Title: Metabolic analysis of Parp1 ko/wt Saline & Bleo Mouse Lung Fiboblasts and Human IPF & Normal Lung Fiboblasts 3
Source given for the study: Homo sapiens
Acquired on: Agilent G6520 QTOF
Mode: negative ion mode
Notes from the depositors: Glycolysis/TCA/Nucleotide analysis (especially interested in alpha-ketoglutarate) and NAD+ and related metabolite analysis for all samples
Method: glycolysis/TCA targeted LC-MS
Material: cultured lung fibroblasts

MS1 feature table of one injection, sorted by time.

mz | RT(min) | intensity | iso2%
298.998 | 7.59 | 7.6e2 | -
211.068 | 7.59 | 6.5e2 | -
279.234 | 7.59 | 5.1e2 | -
725.527 | 7.59 | 5.0e2 | -
181.007 | 7.61 | 7.0e2 | -
276.049 | 7.61 | 6.6e2 | -
262.059 | 7.62 | 8.5e2 | -
199.167 | 7.62 | 6.5e2 | -
469.944 | 7.62 | 5.9e2 | -
271.156 | 7.62 | 5.2e2 | -
250.037 | 7.64 | 9.7e2 | -
325.018 | 7.66 | 7.6e2 | -
138.020 | 7.69 | 5.3e2 | -
192.957 | 7.69 | 5.2e2 | -
1006.964 | 7.71 | 5.5e2 | -
858.973 | 7.71 | 5.1e2 | -
1078.112 | 7.71 | 5.1e2 | -
339.026 | 7.71 | 5.1e2 | -
1007.998 | 7.72 | 1.1e3 | -
593.976 | 7.72 | 8.7e2 | -
984.991 | 7.72 | 7.2e2 | -
286.101 | 7.72 | 6.4e2 | -
388.132 | 7.72 | 6.3e2 | -
151.051 | 7.74 | 7.6e2 | -
340.990 | 7.74 | 6.3e2 | -
388.821 | 7.74 | 5.1e2 | -
277.049 | 7.76 | 5.9e2 | -
211.062 | 7.77 | 7.1e2 | -
152.935 | 7.77 | 6.2e2 | -
142.018 | 7.77 | 4.9e2 | -
422.985 | 7.79 | 5.4e2 | -
265.011 | 7.79 | 5.2e2 | -
306.183 | 7.79 | 5.1e2 | -
249.976 | 7.82 | 6.2e2 | -
116.070 | 7.82 | 5.0e2 | -
603.957 | 7.84 | 9.6e2 | -
201.035 | 7.84 | 5.9e2 | -
303.232 | 7.86 | 6.1e2 | -
271.085 | 7.87 | 9.9e2 | -
113.021 | 7.87 | 7.7e2 | -
258.921 | 7.87 | 7.2e2 | -
209.066 | 7.87 | 6.7e2 | -
277.046 | 7.89 | 6.3e2 | -
345.012 | 7.89 | 5.0e2 | -
299.002 | 7.91 | 8.9e2 | -
187.096 | 7.91 | 7.1e2 | -
154.944 | 7.92 | 1.0e3 | -
225.078 | 7.92 | 8.2e2 | -
269.241 | 7.92 | 7.1e2 | -
1062.017 | 7.95 | 9.7e2 | -
195.032 | 7.95 | 6.6e2 | -
999.017 | 7.97 | 1.1e3 | -
828.987 | 7.97 | 1.1e3 | -
152.930 | 7.97 | 1.0e3 | -
183.005 | 7.97 | 7.9e2 | -
481.963 | 7.97 | 7.7e2 | -
757.978 | 7.97 | 7.1e2 | -
968.997 | 7.97 | 6.7e2 | -
279.231 | 7.97 | 6.7e2 | -
692.968 | 7.97 | 5.4e2 | -
1092.138 | 7.97 | 5.4e2 | -
1005.010 | 7.97 | 5.2e2 | -
429.010 | 7.97 | 5.2e2 | -
924.038 | 7.97 | 4.9e2 | -
230.985 | 7.99 | 6.4e2 | -
286.106 | 8.00 | 7.0e2 | -
174.954 | 8.00 | 5.0e2 | -
138.017 | 8.00 | 5.0e2 | -
347.012 | 8.02 | 9.7e2 | -
209.073 | 8.04 | 5.5e2 | -
211.065 | 8.05 | 7.9e2 | -
242.217 | 8.05 | 5.9e2 | -
357.929 | 8.09 | 9.5e2 | -
151.049 | 8.09 | 9.3e2 | -
197.063 | 8.09 | 6.9e2 | -
1036.063 | 8.09 | 5.7e2 | -
187.099 | 8.09 | 5.5e2 | -
298.997 | 8.10 | 8.9e2 | -
242.179 | 8.10 | 7.1e2 | -
325.015 | 8.10 | 5.7e2 | -
317.093 | 8.10 | 4.9e2 | -
223.021 | 8.12 | 9.0e2 | -
311.168 | 8.12 | 8.3e2 | -
258.921 | 8.12 | 7.7e2 | -
195.028 | 8.12 | 6.8e2 | -
481.964 | 8.12 | 5.2e2 | -
725.527 | 8.12 | 5.2e2 | -
935.965 | 8.14 | 6.1e2 | -
1032.007 | 8.14 | 5.2e2 | -
250.037 | 8.17 | 9.1e2 | -
209.067 | 8.17 | 7.0e2 | -
305.248 | 8.20 | 9.2e2 | -
152.931 | 8.20 | 6.8e2 | -
94.924 | 8.20 | 5.3e2 | -
340.991 | 8.20 | 5.2e2 | -
347.090 | 8.20 | 5.0e2 | -
228.201 | 8.20 | 4.8e2 | -
1008.003 | 8.22 | 1.0e3 | -
157.084 | 8.22 | 6.4e2 | -
858.978 | 8.22 | 5.3e2 | -
293.177 | 8.24 | 6.1e2 | -
187.095 | 8.24 | 5.9e2 | -
345.011 | 8.25 | 7.1e2 | -
265.146 | 8.25 | 6.4e2 | -
142.019 | 8.25 | 5.9e2 | -
158.083 | 8.29 | 8.5e2 | -
152.930 | 8.32 | 6.1e2 | -
269.247 | 8.34 | 8.2e2 | -
413.300 | 8.34 | 6.2e2 | -
331.099 | 8.34 | 4.9e2 | -
223.024 | 8.35 | 6.2e2 | -
249.974 | 8.35 | 5.7e2 | -
112.987 | 8.35 | 5.1e2 | -
276.051 | 8.37 | 6.9e2 | -
340.996 | 8.37 | 5.7e2 | -
137.891 | 8.37 | 5.3e2 | -
177.040 | 8.39 | 9.0e2 | -
183.005 | 8.39 | 8.4e2 | -
258.170 | 8.39 | 6.5e2 | -
181.006 | 8.39 | 6.2e2 | -
130.993 | 8.39 | 5.1e2 | -
481.960 | 8.39 | 4.9e2 | -
279.158 | 8.42 | 6.2e2 | -
250.041 | 8.45 | 1.0e3 | -
1040.312 | 8.45 | 5.9e2 | -
271.084 | 8.49 | 8.0e2 | -
329.095 | 8.49 | 7.8e2 | -
151.049 | 8.49 | 5.8e2 | -
280.151 | 8.50 | 1.1e3 | -
593.973 | 8.50 | 5.8e2 | -
262.062 | 8.52 | 8.4e2 | -
211.064 | 8.53 | 5.2e2 | -
305.246 | 8.53 | 5.2e2 | -
269.243 | 8.55 | 7.2e2 | -
181.000 | 8.55 | 5.8e2 | -
195.810 | 8.58 | 4.8e2 | -
277.043 | 8.60 | 5.9e2 | -
152.934 | 8.62 | 7.0e2 | -
347.084 | 8.62 | 6.5e2 | -
709.939 | 8.62 | 5.8e2 | -
978.973 | 8.63 | 7.5e2 | -
183.002 | 8.63 | 7.4e2 | -
968.997 | 8.63 | 5.2e2 | -
115.039 | 8.65 | 4.9e2 | -
211.065 | 8.67 | 6.8e2 | -
330.919 | 8.67 | 6.0e2 | -
121.031 | 8.68 | 1.1e3 | -
210.930 | 8.70 | 8.0e2 | -
279.231 | 8.70 | 6.4e2 | -
1005.007 | 8.70 | 5.0e2 | -
417.072 | 8.72 | 8.0e2 | -
725.513 | 8.72 | 5.6e2 | -
999.015 | 8.73 | 8.8e2 | -
250.038 | 8.73 | 6.8e2 | -
187.098 | 8.73 | 5.7e2 | -
340.995 | 8.73 | 5.6e2 | -
1006.977 | 8.73 | 5.1e2 | -
317.087 | 8.73 | 5.0e2 | -
423.093 | 8.78 | 7.6e2 | -
603.959 | 8.78 | 7.1e2 | -
265.149 | 8.78 | 6.3e2 | -
388.129 | 8.80 | 8.5e2 | -
884.006 | 8.80 | 6.9e2 | -
209.072 | 8.80 | 6.2e2 | -
303.233 | 8.80 | 5.3e2 | -
305.018 | 8.82 | 1.1e3 | -
1031.022 | 8.82 | 9.7e2 | -
693.971 | 8.82 | 8.1e2 | -
92.927 | 8.82 | 7.7e2 | -
796.021 | 8.82 | 7.3e2 | -
828.988 | 8.82 | 6.9e2 | -
286.103 | 8.82 | 5.9e2 | -
347.005 | 8.83 | 7.1e2 | -
329.092 | 8.83 | 6.3e2 | -
450.105 | 8.83 | 5.0e2 | -
269.246 | 8.85 | 6.7e2 | -
232.925 | 8.85 | 5.6e2 | -
345.004 | 8.85 | 5.0e2 | -
316.063 | 8.87 | 1.0e3 | -
199.169 | 8.87 | 8.2e2 | -
138.019 | 8.87 | 6.7e2 | -
192.958 | 8.90 | 5.3e2 | -
177.036 | 8.92 | 9.6e2 | -
225.078 | 8.92 | 7.3e2 | -
277.048 | 8.92 | 6.3e2 | -
1080.006 | 8.92 | 5.8e2 | -
347.091 | 8.92 | 5.8e2 | -
709.937 | 8.92 | 4.9e2 | -
262.057 | 8.93 | 7.8e2 | -
388.134 | 8.95 | 6.7e2 | -
116.074 | 8.95 | 5.1e2 | -
258.920 | 8.97 | 8.3e2 | -
181.003 | 8.97 | 7.5e2 | -
183.002 | 8.97 | 7.1e2 | -
725.523 | 8.97 | 6.4e2 | -
276.051 | 8.97 | 5.8e2 | -
968.984 | 8.97 | 5.1e2 | -
130.994 | 8.98 | 5.1e2 | -
347.010 | 9.02 | 8.2e2 | -
249.973 | 9.02 | 5.1e2 | -
211.064 | 9.03 | 7.8e2 | -
262.062 | 9.03 | 5.3e2 | -
989.011 | 9.03 | 4.9e2 | -
209.067 | 9.05 | 6.9e2 | -
192.069 | 9.05 | 5.1e2 | -
137.891 | 9.07 | 7.9e2 | -
158.124 | 9.07 | 5.6e2 | -
693.976 | 9.08 | 6.8e2 | -
271.154 | 9.08 | 5.5e2 | -
981.789 | 9.10 | 4.8e2 | -
417.072 | 9.11 | 7.9e2 | -
423.095 | 9.11 | 7.3e2 | -
195.035 | 9.11 | 5.3e2 | -
347.085 | 9.13 | 7.7e2 | -
177.036 | 9.13 | 6.3e2 | -
897.012 | 9.16 | 9.0e2 | -
316.062 | 9.16 | 8.9e2 | -
345.007 | 9.16 | 7.2e2 | -
968.997 | 9.16 | 6.0e2 | -
138.015 | 9.16 | 5.1e2 | -
999.003 | 9.16 | 4.9e2 | -
603.958 | 9.21 | 7.5e2 | -
262.059 | 9.21 | 6.9e2 | -
707.994 | 9.21 | 5.9e2 | -
305.248 | 9.21 | 4.9e2 | -
305.023 | 9.23 | 1.0e3 | -
181.006 | 9.23 | 6.2e2 | -
271.085 | 9.25 | 9.0e2 | -
423.090 | 9.25 | 7.9e2 | -
151.050 | 9.25 | 6.5e2 | -
251.035 | 9.25 | 5.3e2 | -
195.810 | 9.26 | 5.7e2 | -
209.066 | 9.26 | 5.6e2 | -
235.179 | 9.28 | 9.0e2 | -
177.042 | 9.28 | 7.7e2 | -
199.170 | 9.28 | 6.7e2 | -
129.050 | 9.28 | 5.0e2 | -
225.079 | 9.30 | 5.7e2 | -
129.053 | 9.30 | 5.2e2 | -
117.017 | 9.30 | 5.0e2 | -
276.052 | 9.31 | 6.6e2 | -
210.931 | 9.33 | 9.8e2 | -
250.039 | 9.33 | 9.5e2 | -
211.067 | 9.33 | 5.2e2 | -
187.097 | 9.35 | 5.5e2 | -
293.177 | 9.36 | 5.0e2 | -
693.964 | 9.38 | 5.9e2 | -
262.064 | 9.38 | 5.1e2 | -
158.082 | 9.38 | 5.1e2 | -
251.037 | 9.38 | 5.0e2 | -
199.168 | 9.40 | 7.2e2 | -
130.993 | 9.40 | 5.9e2 | -
174.989 | 9.41 | 8.5e2 | -
269.248 | 9.41 | 6.4e2 | -
177.035 | 9.41 | 5.5e2 | -
249.973 | 9.43 | 5.7e2 | -
286.103 | 9.43 | 5.2e2 | -
177.038 | 9.45 | 7.5e2 | -
978.970 | 9.45 | 6.5e2 | -
265.146 | 9.45 | 5.4e2 | -
435.083 | 9.46 | 8.7e2 | -
137.890 | 9.46 | 6.1e2 | -
423.096 | 9.48 | 7.4e2 | -
142.019 | 9.48 | 7.3e2 | -
277.048 | 9.50 | 6.1e2 | -
390.122 | 9.51 | 5.0e2 | -
293.179 | 9.51 | 5.0e2 | -
329.091 | 9.53 | 6.2e2 | -
593.975 | 9.53 | 5.7e2 | -
339.025 | 9.55 | 5.6e2 | -
195.028 | 9.56 | 5.0e2 | -
347.085 | 9.58 | 8.1e2 | -
884.009 | 9.58 | 6.2e2 | -
449.096 | 9.58 | 5.5e2 | -
187.099 | 9.60 | 5.3e2 | -
299.003 | 9.63 | 7.7e2 | -
709.941 | 9.63 | 7.0e2 | -
978.980 | 9.63 | 6.4e2 | -
223.019 | 9.65 | 1.0e3 | -
92.927 | 9.65 | 6.2e2 | -
715.974 | 9.65 | 5.0e2 | -
982.309 | 9.66 | 6.6e2 | -
317.091 | 9.66 | 5.3e2 | -
113.021 | 9.68 | 6.7e2 | -
265.149 | 9.68 | 5.1e2 | -
423.092 | 9.69 | 1.0e3 | -
235.180 | 9.69 | 7.9e2 | -
192.958 | 9.69 | 5.3e2 | -
185.152 | 9.69 | 5.0e2 | -
347.089 | 9.73 | 5.6e2 | -
388.131 | 9.74 | 7.7e2 | -
262.061 | 9.74 | 7.5e2 | -
1008.007 | 9.74 | 6.3e2 | -
197.805 | 9.74 | 5.4e2 | -
269.245 | 9.76 | 9.4e2 | -
137.891 | 9.76 | 7.2e2 | -
325.024 | 9.76 | 6.7e2 | -
1080.007 | 9.76 | 5.3e2 | -
299.000 | 9.78 | 8.6e2 | -
325.015 | 9.78 | 6.7e2 | -
897.014 | 9.78 | 5.5e2 | -
242.174 | 9.79 | 7.3e2 | -
994.026 | 9.79 | 5.1e2 | -
181.004 | 9.79 | 5.1e2 | -
232.923 | 9.79 | 5.0e2 | -
388.129 | 9.84 | 1.0e3 | -
195.032 | 9.84 | 6.4e2 | -
339.029 | 9.84 | 5.3e2 | -
158.082 | 9.84 | 4.9e2 | -
329.095 | 9.86 | 5.7e2 | -
1034.988 | 9.88 | 5.8e2 | -
357.929 | 9.88 | 5.7e2 | -
999.016 | 9.88 | 5.0e2 | -
347.089 | 9.89 | 7.4e2 | -
1005.007 | 9.89 | 5.6e2 | -
116.072 | 9.89 | 5.0e2 | -
317.090 | 9.91 | 5.4e2 | -
118.969 | 9.91 | 5.0e2 | -
425.093 | 9.91 | 4.8e2 | -
115.040 | 9.93 | 5.5e2 | -
158.123 | 9.94 | 4.9e2 | -
253.216 | 9.96 | 1.0e3 | -
279.231 | 9.96 | 5.8e2 | -
422.110 | 9.96 | 5.2e2 | -
235.177 | 9.98 | 8.1e2 | -
286.100 | 9.98 | 7.3e2 | -
211.065 | 9.99 | 6.2e2 | -
232.928 | 9.99 | 5.2e2 | -
299.004 | 10.01 | 8.9e2 | -
174.990 | 10.01 | 8.6e2 | -
174.954 | 10.01 | 5.2e2 | -
242.218 | 10.03 | 5.9e2 | -
999.012 | 10.03 | 5.1e2 | -
250.040 | 10.04 | 9.9e2 | -
185.150 | 10.04 | 6.9e2 | -
118.967 | 10.04 | 5.1e2 | -
1080.019 | 10.04 | 5.0e2 | -
305.020 | 10.06 | 1.0e3 | -
388.130 | 10.06 | 8.7e2 | -
417.074 | 10.08 | 7.9e2 | -
387.020 | 10.08 | 6.6e2 | -
150.934 | 10.08 | 6.5e2 | -
269.245 | 10.08 | 6.4e2 | -
423.089 | 10.08 | 5.9e2 | -
329.091 | 10.09 | 5.1e2 | -
424.093 | 10.09 | 5.0e2 | -
311.168 | 10.11 | 6.2e2 | -
330.914 | 10.11 | 5.7e2 | -
132.899 | 10.13 | 8.5e2 | -
347.082 | 10.13 | 6.8e2 | -
271.154 | 10.13 | 5.3e2 | -
269.242 | 10.14 | 6.7e2 | -
277.049 | 10.14 | 5.7e2 | -
450.102 | 10.16 | 5.1e2 | -
725.528 | 10.16 | 5.1e2 | -
329.095 | 10.16 | 5.0e2 | -
276.048 | 10.18 | 9.8e2 | -
271.084 | 10.18 | 7.0e2 | -
293.176 | 10.18 | 5.4e2 | -
129.091 | 10.19 | 1.0e3 | -
115.038 | 10.19 | 4.9e2 | -
347.008 | 10.21 | 5.2e2 | -
345.015 | 10.21 | 5.1e2 | -
470.252 | 10.21 | 5.1e2 | -
270.937 | 10.23 | 5.1e2 | -
388.133 | 10.24 | 7.8e2 | -
262.063 | 10.26 | 7.2e2 | -
174.989 | 10.26 | 7.2e2 | -
330.919 | 10.26 | 6.0e2 | -
249.973 | 10.26 | 5.6e2 | -
331.095 | 10.28 | 5.8e2 | -
181.006 | 10.29 | 5.3e2 | -
593.978 | 10.29 | 4.8e2 | -
357.931 | 10.31 | 7.3e2 | -
693.971 | 10.31 | 7.2e2 | -
897.017 | 10.31 | 6.5e2 | -
242.212 | 10.32 | 5.4e2 | -
422.108 | 10.32 | 5.2e2 | -
223.020 | 10.34 | 9.5e2 | -
262.058 | 10.34 | 7.5e2 | -
994.036 | 10.34 | 5.5e2 | -
177.039 | 10.36 | 8.4e2 | -
317.088 | 10.36 | 6.8e2 | -
279.231 | 10.36 | 5.2e2 | -
116.927 | 10.37 | 6.4e2 | -
317.092 | 10.37 | 5.6e2 | -
271.088 | 10.37 | 5.0e2 | -
329.091 | 10.39 | 6.9e2 | -
882.025 | 10.39 | 5.6e2 | -
160.840 | 10.39 | 5.4e2 | -
113.021 | 10.41 | 6.1e2 | -
303.230 | 10.41 | 5.3e2 | -
856.972 | 10.42 | 9.1e2 | -
223.023 | 10.42 | 6.6e2 | -
271.083 | 10.42 | 5.5e2 | -
158.082 | 10.42 | 4.9e2 | -
299.003 | 10.44 | 1.0e3 | -
130.087 | 10.47 | 7.9e2 | -
92.926 | 10.47 | 6.5e2 | -
423.088 | 10.49 | 9.6e2 | -
